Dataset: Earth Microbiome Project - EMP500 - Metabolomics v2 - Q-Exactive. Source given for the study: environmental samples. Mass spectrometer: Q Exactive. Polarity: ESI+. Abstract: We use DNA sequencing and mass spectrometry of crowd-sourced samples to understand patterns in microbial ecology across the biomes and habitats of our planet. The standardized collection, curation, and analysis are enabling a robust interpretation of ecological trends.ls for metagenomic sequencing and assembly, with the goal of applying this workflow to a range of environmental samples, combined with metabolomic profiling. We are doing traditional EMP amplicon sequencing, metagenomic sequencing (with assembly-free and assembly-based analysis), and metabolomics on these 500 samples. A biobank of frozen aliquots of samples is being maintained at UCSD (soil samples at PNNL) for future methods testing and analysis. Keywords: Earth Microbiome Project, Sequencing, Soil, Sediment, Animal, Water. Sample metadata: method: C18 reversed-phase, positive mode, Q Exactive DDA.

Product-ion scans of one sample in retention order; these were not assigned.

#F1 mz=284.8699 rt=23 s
n,m/z,INTENSITY
1,164.9205,100.0
2,195.1126,3.2
3,197.0920,46.2
4,226.1312,18.9
5,241.0818,24.6
6,244.9021,3.5
7,270.1210,22.8
8,274.9056,3.8

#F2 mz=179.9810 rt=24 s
n,m/z,INTENSITY
1,82.0139,13.5
2,100.0243,100.0
3,118.0348,43.3
4,121.0885,11.8
5,174.9754,5.8
6,179.9810,41.4

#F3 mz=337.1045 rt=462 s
n,m/z,INTENSITY
1,64.9777,100.0
2,96.9892,5.0
3,174.8379,5.1
4,193.9211,4.7
5,200.9521,13.6
6,203.1377,4.7
7,300.7592,4.9
8,337.1052,41.7

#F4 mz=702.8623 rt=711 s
n,m/z,INTENSITY
1,90.9766,52.0
2,158.9639,56.2
3,226.9513,100.0
4,294.9397,3.4
5,362.9261,10.8
6,430.9121,3.7

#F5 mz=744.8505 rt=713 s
n,m/z,INTENSITY
1,64.9777,51.0
2,85.0157,3.2
3,90.9765,5.1
4,200.9520,100.0
5,289.8885,3.5
6,336.9259,30.7
7,404.9135,8.1

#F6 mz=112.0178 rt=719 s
n,m/z,INTENSITY
1,70.9420,100.0
2,88.0043,4.0
3,88.9524,66.4
4,89.0019,68.4
5,98.0072,32.3
6,106.9628,19.2

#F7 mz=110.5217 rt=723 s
n,m/z,INTENSITY
1,72.9373,4.6
2,77.9989,18.0
3,87.0040,100.0
4,88.0041,16.4
5,90.9476,4.8
6,96.0092,6.0
7,97.0094,6.2
